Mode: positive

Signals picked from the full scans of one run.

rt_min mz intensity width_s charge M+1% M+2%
15.20 139.989 2.2e2 49 - - -
15.23 111.524 1.6e2 45 - - -
15.23 184.983 1.2e2 33 - - -
15.24 591.211 1.0e2 5 - - -
15.25 112.018 4.4e2 50 - - -
15.25 112.521 9.3e1 40 - - -
15.31 559.091 2.0e2 4 1 57 44
15.31 593.227 1.7e3 4 1 41 11
15.31 615.209 8.4e1 3 - - -
15.37 140.996 8.1e1 10 - - -
15.41 334.295 1.2e2 4 - - -
15.50 141.982 1.0e2 10 - - -
15.58 564.513 8.5e1 10 - - -
15.65 538.494 8.3e1 11 - - -
15.67 937.500 1.5e2 12 1 57 -
15.68 578.520 9.6e1 15 - - -
15.71 566.519 9.6e1 14 1 40 -
15.71 552.509 8.9e1 22 - - -
15.72 580.536 8.4e1 17 - - -
15.79 395.197 2.7e2 5 1 23 44
15.79 564.507 8.7e1 25 - - -
15.81 550.494 8.7e1 18 - - -
15.83 576.507 8.1e1 25 - - -
15.86 590.523 8.1e1 12 - - -
15.86 606.544 8.5e1 14 - - -
15.90 552.506 9.0e1 37 - - -
15.92 566.521 1.1e2 35 - - -
15.92 568.537 8.3e1 25 1 40 -
15.97 284.277 9.0e2 3 - - -
15.97 285.285 2.3e2 4 - - -
15.97 538.493 8.1e1 14 - - -
15.98 604.533 8.3e1 19 1 60 -
16.01 250.170 1.2e2 4 - - -
16.01 580.536 9.0e1 7 - - -
16.02 310.272 2.1e3 2 - - -
16.02 293.270 2.2e2 4 - - -
16.02 367.263 2.1e2 4 - - -
16.03 619.556 1.2e2 6 - - -
16.03 620.559 1.2e2 18 1 46 -
16.03 310.809 8.7e1 3 - - -
16.04 311.294 1.2e3 5 1 21 -
16.04 222.140 1.1e2 3 - - -
16.04 592.541 8.3e1 6 - - -
16.05 608.555 9.1e1 5 - - -
16.07 578.524 8.6e1 7 - - -
16.08 580.531 9.0e1 5 - - -
16.08 604.537 8.0e1 8 1 55 -
16.09 580.539 1.0e2 12 1 55 -
16.09 564.501 8.9e1 4 - - -
16.11 594.550 9.6e1 33 - - -
16.17 319.283 3.4e2 3 1 27 -
16.17 592.532 9.9e1 51 - - -
16.18 336.302 1.3e3 3 - - -
16.18 337.310 4.4e2 4 - - -
16.18 290.197 1.1e2 4 - - -
16.18 338.319 8.6e1 5 - - -
16.23 648.585 8.5e1 8 1 45 -
16.24 592.538 9.6e1 4 - - -
16.24 632.562 8.0e1 42 - - -
16.25 608.561 8.9e1 17 - - -
16.27 606.548 9.4e1 29 - - -
16.30 336.308 1.5e2 5 - - -
16.30 634.576 8.5e1 36 - - -
16.33 580.535 9.1e1 10 1 48 -
16.37 592.533 9.1e1 10 - - -
16.37 566.522 8.4e1 20 - - -
16.38 606.540 8.8e1 3 - - -
16.41 604.534 8.6e1 16 - - -
16.44 610.137 1.1e2 11 - - -
16.45 101.075 1.4e2 71 - - -
16.45 620.557 9.1e1 14 - - -
16.46 594.551 9.1e1 14 - - -
16.47 580.530 9.1e1 4 - - -
16.49 608.567 8.7e1 10 - - -
16.51 606.550 9.3e1 11 - - -
16.52 324.309 2.0e2 4 1 23 -
16.54 594.545 8.0e1 5 1 62 -
16.55 608.557 8.0e1 20 - - -
16.66 413.237 1.3e3 4 1 30 -
16.66 391.260 5.1e2 3 1 31 -
16.66 803.474 2.6e2 3 1 59 -
16.66 149.024 1.4e2 4 - - -
16.68 393.273 3.4e2 3 - - -
16.72 618.542 8.3e1 25 - - -
16.73 414.247 8.0e1 8 - - -
16.75 580.537 8.8e1 8 - - -
16.81 536.127 1.1e2 5 - - -
16.90 606.546 9.1e1 22 - - -
16.92 580.529 8.7e1 12 1 47 -
16.94 592.532 8.6e1 17 - - -
16.99 697.602 2.0e2 4 1 51 -
16.99 284.174 9.0e1 3 - - -
17.00 675.619 4.3e3 3 1 48 14
17.00 338.858 1.8e3 4 - - -
17.00 340.359 1.3e3 2 - - -
17.00 340.010 1.0e3 3 - - -
17.00 338.756 8.8e2 3 - - -
17.00 321.296 8.0e2 4 1 31 -
17.00 340.762 6.6e2 3 - - -
17.00 406.300 5.4e2 4 1 27 -
17.00 339.634 5.1e2 4 - - -
17.00 341.282 3.6e2 2 - - -
17.00 340.148 3.6e2 4 - - -
17.00 340.254 3.4e2 2 - - -
17.00 341.141 3.1e2 2 - - -
17.00 340.906 3.0e2 3 - - -
17.00 338.988 2.6e2 3 - - -
17.00 228.188 2.4e2 6 - - -
17.00 339.495 2.1e2 4 - - -
17.00 360.307 1.9e2 4 1 25 -
17.00 340.512 1.7e2 4 - - -
17.00 303.290 9.6e1 4 - - -
17.01 339.774 2.2e2 3 - - -
17.01 374.286 1.2e2 5 1 24 -
17.01 266.162 2.7e2 4 1 20 -
17.01 649.599 8.5e1 4 - - -
17.02 250.167 5.0e2 6 1 21 -
17.02 312.309 4.7e2 2 1 23 -
17.07 636.588 9.2e1 5 - - -
17.08 648.587 1.1e2 10 - - -
17.08 580.535 9.9e1 8 - - -
17.08 413.247 8.4e1 15 - - -
17.09 441.269 3.0e2 15 - - -
17.09 419.289 1.7e2 18 - - -
17.09 634.575 1.1e2 8 - - -
17.10 596.555 8.0e1 5 - - -
17.11 708.452 1.6e2 5 - - -
17.11 709.467 9.9e1 5 - - -
17.11 694.441 9.2e1 4 - - -
17.12 750.459 7.4e2 6 1 53 16
17.12 685.379 4.4e2 7 1 51 -
17.12 764.469 3.9e2 7 1 47 -
17.12 763.457 2.1e2 6 - - -
17.12 663.405 1.7e2 6 - - -
17.12 604.527 9.4e1 9 - - -
17.12 596.564 8.8e1 9 - - -
17.13 226.945 8.7e1 5 - - -
17.14 618.540 9.7e1 24 - - -
17.17 578.517 1.0e2 10 - - -
17.17 576.504 8.6e1 10 - - -
17.17 552.509 8.6e1 10 - - -
17.17 664.612 8.1e1 7 - - -
17.18 592.537 1.1e2 9 - - -
17.19 442.276 9.3e1 4 - - -
17.19 676.602 8.3e1 7 - - -
17.20 594.542 1.1e2 7 - - -
17.20 421.303 8.7e1 13 - - -
17.21 662.596 9.1e1 14 - - -
17.22 604.536 9.2e1 12 - - -
17.22 616.524 8.2e1 17 - - -
17.23 564.506 9.0e1 38 - - -
17.23 265.953 8.8e1 12 - - -
17.24 592.528 1.1e2 14 - - -
17.24 580.530 1.1e2 9 - - -
17.24 582.543 9.3e1 6 - - -
17.24 568.535 8.0e1 29 1 45 -
17.25 620.556 1.2e2 33 1 53 -
17.25 622.576 1.1e2 18 - - -
17.25 578.518 1.0e2 23 - - -
17.26 590.512 9.5e1 9 - - -
17.27 606.545 1.2e2 38 - - -
17.28 634.568 1.3e2 14 - - -
17.28 676.607 9.9e1 8 - - -
17.28 660.581 9.3e1 13 - - -
17.29 595.551 8.1e1 10 - - -
17.30 226.944 1.1e2 9 - - -
17.30 552.509 8.5e1 8 - - -
17.31 662.604 8.9e1 10 - - -
17.32 621.385 3.9e2 15 1 42 -
17.34 620.565 1.2e2 5 - - -
17.34 590.522 9.4e1 4 - - -
17.34 608.562 1.2e2 30 - - -
17.37 265.951 9.1e1 5 - - -
17.38 650.600 9.2e1 10 - - -
17.38 664.616 8.6e1 6 - - -
17.39 594.548 1.3e2 26 - - -
17.39 580.532 1.1e2 21 - - -
17.39 822.476 9.4e1 11 - - -
17.39 554.524 8.2e1 20 - - -
17.40 646.569 9.8e1 24 - - -
17.41 622.571 1.1e2 11 - - -
17.41 664.604 9.7e1 11 - - -
17.41 618.549 9.5e1 5 - - -
17.41 576.502 8.4e1 32 - - -
17.43 226.944 9.9e1 4 - - -
17.44 650.592 9.0e1 3 - - -
17.45 821.470 1.9e2 16 - - -
17.45 590.517 8.6e1 4 - - -
17.45 624.581 9.2e1 30 - - -
17.45 582.550 8.5e1 21 - - -
17.46 634.569 1.1e2 11 - - -
17.46 596.564 9.1e1 5 - - -
17.46 550.488 8.9e1 14 - - -
17.47 622.399 8.2e1 5 - - -
17.48 226.946 1.2e2 16 - - -
17.48 648.582 1.0e2 20 - - -
17.49 690.625 8.3e1 7 - - -
17.50 552.508 8.4e1 9 - - -
17.50 608.556 1.2e2 14 - - -
17.50 636.586 1.1e2 33 1 49 -
17.50 610.568 9.7e1 23 - - -
17.51 622.578 1.0e2 10 - - -
17.52 632.558 9.9e1 31 - - -
17.52 590.509 9.9e1 6 - - -
17.52 676.609 8.4e1 10 1 55 97
17.54 652.609 8.5e1 7 - - -
17.55 821.459 1.2e2 5 - - -
17.55 604.525 9.9e1 15 - - -
17.55 596.557 8.4e1 7 - - -
17.56 594.546 1.1e2 20 1 58 -
17.56 592.532 1.1e2 24 - - -
17.56 632.549 8.9e1 4 - - -
17.56 590.515 8.2e1 15 - - -
17.58 101.075 8.8e1 9 - - -
17.58 650.600 8.2e1 3 - - -
17.61 144.982 2.9e2 5 - - -
17.61 146.981 1.6e2 5 - - -
17.61 103.961 9.5e1 5 - - -
17.62 265.950 1.2e2 5 - - -
17.63 265.953 1.2e2 23 - - -
17.63 606.539 8.3e1 4 - - -
17.65 620.560 9.1e1 5 - - -
17.68 226.945 3.5e2 13 1 6 -
17.68 362.906 1.8e2 8 - - -
17.68 906.748 1.3e2 11 - - -
17.69 430.887 2.7e2 11 1 8 -
17.69 566.848 1.8e2 11 - - -
17.69 362.909 1.6e2 8 - - -
17.69 974.731 9.6e1 10 - - -
17.70 158.964 1.8e2 13 - - -
17.70 498.868 1.6e2 11 - - -
17.70 838.768 1.3e2 10 - - -
17.71 702.803 1.8e2 8 1 14 -
17.71 770.785 1.6e2 10 - - -
17.72 660.581 9.6e1 18 - - -
17.76 620.559 1.0e2 9 - - -
17.77 646.558 8.1e1 12 - - -
17.78 608.566 1.0e2 4 - - -
17.78 634.569 1.0e2 15 - - -
17.78 606.538 9.5e1 4 - - -
17.78 580.529 9.3e1 5 - - -
17.78 646.570 8.5e1 6 - - -
17.78 618.535 8.4e1 5 - - -
17.78 636.582 9.0e1 8 - - -
17.78 624.587 8.8e1 6 - - -
17.78 578.515 8.3e1 4 - - -
17.81 490.782 5.8e2 2 - - -
17.82 299.873 2.0e2 2 - - -
17.82 151.952 1.5e2 2 - - -
17.82 102.036 1.1e2 3 - - -
17.82 486.782 9.1e1 4 - - -
17.83 115.969 1.3e2 3 - - -
17.83 284.900 1.0e2 3 - - -
17.83 182.963 2.6e2 5 - - -
17.83 243.875 2.2e2 4 - - -
17.83 223.983 1.3e2 4 - - -
17.83 270.876 9.2e1 3 - - -
17.85 154.977 1.1e2 4 - - -
17.87 282.899 1.1e2 7 - - -
17.88 313.802 8.1e1 4 - - -
17.89 241.875 4.9e2 7 1 21 -
17.89 213.883 1.1e2 7 1 17 17
17.89 341.795 8.1e1 4 - - -
17.91 128.954 1.9e2 17 - - -
17.94 158.959 4.4e2 18 - - -
17.94 110.021 1.9e2 17 - - -
17.95 130.968 2.5e2 22 - - -
17.95 182.979 1.8e2 3 - - -
17.95 111.981 1.1e2 7 - - -
17.97 154.989 1.7e2 16 - - -
18.02 182.981 1.4e2 15 - - -
18.07 113.964 5.9e2 28 1 13 5
18.08 111.978 8.8e1 3 - - -
18.10 111.975 8.0e1 12 - - -
18.15 258.877 1.2e2 9 - - -
18.19 141.957 6.1e2 51 - - -
18.20 246.854 1.3e2 19 - - -
18.28 139.969 8.4e1 24 - - -
18.31 158.959 1.6e2 8 - - -
18.40 258.876 8.0e1 9 - - -
